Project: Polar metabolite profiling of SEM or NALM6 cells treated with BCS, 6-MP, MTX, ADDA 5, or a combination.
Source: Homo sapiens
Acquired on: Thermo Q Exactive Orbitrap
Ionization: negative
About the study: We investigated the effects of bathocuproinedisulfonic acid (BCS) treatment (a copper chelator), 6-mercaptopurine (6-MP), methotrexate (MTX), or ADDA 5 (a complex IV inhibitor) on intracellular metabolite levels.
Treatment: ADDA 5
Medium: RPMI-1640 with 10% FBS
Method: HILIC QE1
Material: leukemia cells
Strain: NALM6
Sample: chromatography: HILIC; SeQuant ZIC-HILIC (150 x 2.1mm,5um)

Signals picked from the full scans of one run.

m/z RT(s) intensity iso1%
391.025 122 3.1e6 17
456.975 122 2.7e6 20
420.034 122 2.3e6 16
259.985 122 2.1e6 -
224.003 122 2.0e6 -
485.993 122 2.0e6 20
349.978 122 1.8e6 -
506.979 122 1.8e6 -
227.202 122 1.7e6 -
682.013 122 1.7e6 -
438.992 122 1.7e6 -
212.003 122 1.6e6 -
255.114 122 1.6e6 -
199.171 122 1.5e6 -
388.061 122 1.4e6 -
239.129 122 1.4e6 -
269.140 122 1.3e6 -
279.161 122 1.3e6 -
416.948 122 1.2e6 -
122.991 122 1.2e6 -
318.997 122 1.2e6 -
257.982 122 1.1e6 -
363.978 122 9.9e5 -
275.999 122 9.7e5 -
382.998 122 9.6e5 -
305.019 122 9.2e5 -
241.145 122 8.1e5 -
195.139 122 8.1e5 -
248.582 122 7.8e5 -
271.228 122 7.8e5 -
243.197 122 7.8e5 -
575.996 122 7.4e5 -
299.260 122 7.2e5 -
321.001 122 7.2e5 -
390.241 122 7.0e5 -
395.002 122 6.2e5 -
241.181 122 6.2e5 -
233.057 122 6.2e5 -
410.997 122 5.8e5 -
223.134 122 5.8e5 -
522.953 122 5.6e5 -
498.291 122 5.6e5 -
309.985 122 5.5e5 -
303.233 122 5.4e5 -
284.260 122 5.4e5 -
276.007 122 5.4e5 -
289.981 122 5.4e5 -
354.102 122 5.3e5 -
275.014 122 5.2e5 -
227.166 122 5.2e5 -
512.993 122 5.2e5 -
236.106 122 5.1e5 -
551.958 122 5.0e5 -
426.987 122 5.0e5 -
249.186 122 5.0e5 -
249.150 122 5.0e5 -
325.166 122 4.7e5 -
261.996 122 4.7e5 -
229.145 122 4.7e5 -
285.208 122 4.7e5 -
606.993 122 4.6e5 -
370.006 122 4.5e5 -
362.993 122 4.5e5 -
230.995 122 4.4e5 -
108.022 122 4.4e5 -
277.976 122 4.2e5 -
295.155 122 4.2e5 -
288.016 122 4.2e5 -
503.974 123 6.1e5 -
332.975 123 4.7e5 -
639.900 123 4.1e5 -
231.176 123 7.3e5 -
247.171 123 5.6e5 -
229.959 125 1.1e6 -
239.060 125 8.0e5 -
253.145 125 4.4e5 -
228.023 125 4.2e5 -
210.041 126 3.1e6 -
171.139 126 2.3e6 -
138.002 126 5.9e5 -
201.114 126 4.7e5 -
211.134 128 6.8e5 -
199.134 128 6.4e5 -
213.150 128 5.4e5 -
81.046 128 5.3e5 -
205.160 128 5.2e5 -
242.052 130 6.9e6 12
143.108 130 6.6e6 8
272.051 130 5.2e6 13
316.040 130 4.5e6 12
151.010 130 3.4e6 7
378.023 130 3.2e6 -
212.012 130 3.1e6 10
289.102 130 3.1e6 19
457.055 130 3.0e6 19
80.965 130 2.2e6 -
150.002 130 2.0e6 -
212.075 130 1.9e6 16
792.541 130 1.6e6 -
221.082 130 1.2e6 -
211.098 130 1.2e6 -
120.999 130 1.1e6 -
821.576 130 1.1e6 -
173.118 130 1.0e6 -
376.062 130 1.0e6 -
556.327 130 9.8e5 16
185.118 130 9.8e5 -
763.562 130 9.8e5 -
584.359 130 9.6e5 24
106.041 130 9.5e5 -
334.033 130 9.4e5 16
770.056 130 9.1e5 31
359.172 130 8.7e5 23
332.072 130 7.8e5 -
304.057 130 7.3e5 -
223.029 130 6.7e5 -
413.065 130 6.5e5 25
842.558 130 6.4e5 -
425.005 130 6.1e5 -
366.063 130 6.1e5 -
226.182 130 6.1e5 -
76.970 130 5.9e5 -
868.572 130 5.8e5 -
819.561 130 5.3e5 -
389.129 130 5.3e5 10
254.040 130 5.2e5 -
582.343 130 5.1e5 36
318.968 130 4.9e5 -
177.092 130 4.8e5 -
274.066 130 4.7e5 -
847.591 130 4.6e5 -
307.113 130 4.5e5 -
166.054 130 4.4e5 -
167.108 130 4.4e5 -
500.280 130 4.4e5 -
318.056 130 4.2e5 -
171.103 131 1.6e6 -
123.015 131 1.6e6 -
129.092 131 1.5e6 -
167.038 131 9.4e5 -
152.018 131 7.5e5 -
165.031 131 6.5e5 -
268.073 133 5.7e6 16
272.063 133 5.6e6 16
197.996 133 4.9e6 -
228.161 133 3.6e6 12
165.041 133 3.4e6 -
254.053 133 2.4e6 -
438.992 133 2.0e6 15
199.994 133 1.5e6 -
284.051 133 1.5e6 15
409.047 133 1.4e6 16
366.023 133 1.2e6 14
393.982 133 1.0e6 10
224.039 133 7.4e5 -
527.035 133 6.9e5 27
381.982 133 6.6e5 -
304.040 133 6.3e5 -
297.171 133 6.1e5 -
279.045 133 6.1e5 -
362.046 133 6.1e5 -
289.933 133 5.1e5 -
443.039 133 5.0e5 13
226.036 133 5.0e5 -
254.023 133 4.9e5 -
288.045 133 4.9e5 -
295.988 133 4.3e5 -
163.077 136 1.0e6 -
547.955 136 9.7e5 26
323.035 136 7.9e5 15
231.975 136 7.4e5 -
458.068 136 6.7e5 21
295.899 136 6.5e5 -
312.056 136 5.5e5 20
526.167 136 5.4e5 28
260.050 137 1.2e6 -
584.111 137 4.6e5 29
475.112 138 6.6e6 22
115.077 138 5.1e6 -
396.034 138 3.7e6 12
471.993 138 1.7e6 21
428.003 138 1.3e6 19
253.047 138 6.5e5 -
351.004 138 5.8e5 -
382.995 138 5.6e5 12
348.067 138 5.4e5 8
167.017 138 5.2e5 -
398.005 138 5.0e5 -
353.007 138 4.2e5 8
243.161 138 4.1e5 -
379.007 142 7.1e6 18
306.986 142 6.2e6 11
279.993 142 5.5e6 -
422.997 142 5.5e6 -
133.041 142 5.4e6 -
245.972 142 5.2e6 6
226.018 142 5.0e6 10
151.051 142 5.0e6 7
258.008 142 4.4e6 -
346.051 142 4.3e6 -
302.061 142 4.1e6 17
137.036 142 4.0e6 -
242.177 142 3.5e6 14
259.034 142 2.7e6 -
210.041 142 2.6e6 -
109.041 142 2.5e6 -
136.054 142 2.3e6 -
497.094 142 2.3e6 20
138.986 142 2.3e6 -
129.056 142 2.3e6 -
154.981 142 2.1e6 -
105.046 142 1.9e6 -
106.017 142 1.9e6 -
373.992 142 1.6e6 -
134.049 142 1.6e6 -
167.046 142 1.5e6 -
347.035 142 1.5e6 -
112.041 142 1.4e6 -
333.092 142 1.4e6 17
95.025 142 1.4e6 -
289.998 142 1.4e6 -
94.030 142 1.4e6 -
123.020 142 1.3e6 -
229.023 142 1.3e6 -
150.044 142 1.2e6 -
272.063 142 1.2e6 -
228.161 142 1.2e6 -
350.976 142 1.1e6 -
242.013 142 1.1e6 -
166.054 142 9.9e5 -
268.073 142 9.8e5 -
119.025 142 9.4e5 -
229.987 142 9.1e5 -
139.051 142 8.9e5 -
93.046 142 8.5e5 -
242.052 142 8.0e5 -
182.038 142 7.9e5 -
289.102 142 7.4e5 -
362.046 142 7.3e5 32
185.969 142 7.2e5 -
117.046 142 7.0e5 -
305.976 142 7.0e5 -
426.938 142 6.7e5 -
330.002 142 6.7e5 -
201.982 142 6.7e5 -
111.057 142 6.6e5 -
213.974 142 6.3e5 -
153.031 142 6.3e5 -
140.035 142 6.2e5 -
157.087 142 5.9e5 -
316.040 142 5.7e5 -
235.493 142 5.6e5 -
229.977 142 5.4e5 -
254.052 142 5.4e5 -
125.036 142 5.4e5 -
255.115 142 4.9e5 -
171.981 142 4.8e5 -
261.967 142 4.8e5 -
134.036 142 4.8e5 -
108.046 142 4.8e5 -
378.024 142 4.6e5 -
237.998 142 4.6e5 -
288.046 142 4.5e5 -
82.030 142 4.4e5 -
275.980 142 4.4e5 -
139.015 142 4.3e5 -
284.051 142 4.3e5 -
241.120 142 4.2e5 -
125.988 142 4.2e5 -
304.040 142 4.2e5 -
122.025 144 2.9e6 -
176.036 144 2.7e6 -
135.061 144 1.6e6 -
153.023 144 1.2e6 -
207.012 144 9.3e5 -
199.010 144 7.1e5 -
135.050 144 6.7e5 -
100.986 144 5.1e5 -
114.986 144 4.4e5 -
199.976 146 6.3e6 10
560.993 146 5.4e6 27
278.013 146 4.3e6 11
126.996 146 2.6e6 -
143.980 146 2.5e6 -
197.013 146 2.0e6 -
168.013 146 1.6e6 -
413.954 146 1.5e6 14
278.033 146 1.1e6 4
222.000 146 9.2e5 -
322.003 146 8.5e5 22
128.993 146 8.2e5 -
193.026 146 7.9e5 -
480.976 146 7.7e5 11
280.996 146 6.1e5 -
279.025 146 5.1e5 5
326.976 146 5.0e5 4
133.012 146 4.9e5 -
212.003 147 4.2e5 -
135.062 150 1.1e6 -
257.982 153 6.2e6 12
76.988 154 1.5e6 -
337.992 155 7.3e6 11
290.991 155 6.3e6 9
183.995 155 4.7e6 -
128.035 155 4.5e6 6
764.971 155 4.1e6 33
272.051 155 3.5e6 12
147.057 155 2.6e6 -
306.020 155 2.5e6 13
148.994 155 2.5e6 -
138.002 155 2.2e6 -
620.041 155 2.2e6 26
164.989 155 2.1e6 -
245.972 155 2.0e6 -
324.019 155 1.9e6 -
662.982 155 1.7e6 22
222.982 155 1.6e6 -
192.067 155 1.5e6 -
195.030 155 1.3e6 -
820.573 155 1.2e6 51
380.056 155 1.0e6 24
151.010 155 1.0e6 -
766.541 155 9.6e5 -
163.052 155 9.6e5 -
284.024 155 9.3e5 -
792.541 155 8.6e5 44
522.084 155 8.3e5 -
150.002 155 6.5e5 -
350.009 155 6.4e5 -
292.040 155 6.3e5 4
211.098 155 6.2e5 -
747.051 155 6.1e5 -
177.031 155 6.0e5 -
846.588 155 6.0e5 -
233.972 155 5.9e5 -
380.975 155 5.9e5 -
76.970 155 5.9e5 -
232.988 155 5.9e5 -
444.978 155 5.8e5 -
101.061 155 5.8e5 -
204.078 155 5.7e5 -
154.963 155 5.6e5 -
111.020 155 5.5e5 -
136.994 155 5.3e5 -
398.970 155 5.1e5 -
213.964 155 5.1e5 -
461.042 155 5.0e5 -
186.114 155 5.0e5 -
290.061 155 5.0e5 -
503.983 155 5.0e5 -
119.062 155 4.9e5 -
591.160 155 4.9e5 -
216.993 155 4.7e5 -
122.036 155 4.6e5 -
95.980 155 4.4e5 -
151.040 155 4.3e5 -
818.557 155 4.2e5 -
137.025 155 4.2e5 -
129.031 157 4.9e5 -
105.019 158 1.8e6 -
164.059 160 7.4e5 -
605.972 161 8.1e5 -
290.991 162 5.1e6 -
237.052 162 1.1e6 -
403.964 162 6.3e5 -
350.046 162 5.3e5 7
339.987 162 5.1e5 -
171.999 163 3.6e6 -
185.003 163 2.1e6 -
352.992 165 4.3e6 14
310.003 165 4.2e6 14
410.961 165 3.9e6 15
426.955 165 3.5e6 -
545.046 165 3.2e6 20
339.030 165 3.0e6 15
190.055 165 2.4e6 -
407.002 165 2.2e6 -
266.013 165 2.2e6 12
126.012 165 2.0e6 13
259.985 165 1.9e6 -
245.972 165 1.8e6 -
261.937 165 1.6e6 -
222.982 165 1.5e6 -
379.007 165 1.5e6 -
293.177 165 1.4e6 -
134.047 165 1.1e6 -
283.265 165 1.1e6 -
183.984 165 1.1e6 -
468.019 165 9.4e5 19
150.002 165 9.3e5 -
492.878 165 9.1e5 -
692.993 165 9.0e5 -
199.961 165 9.0e5 -
533.993 165 9.0e5 23
181.062 165 8.0e5 -
236.003 165 7.6e5 -
265.029 165 6.7e5 -
766.542 165 6.6e5 42
172.958 165 6.5e5 -
392.009 165 6.5e5 -
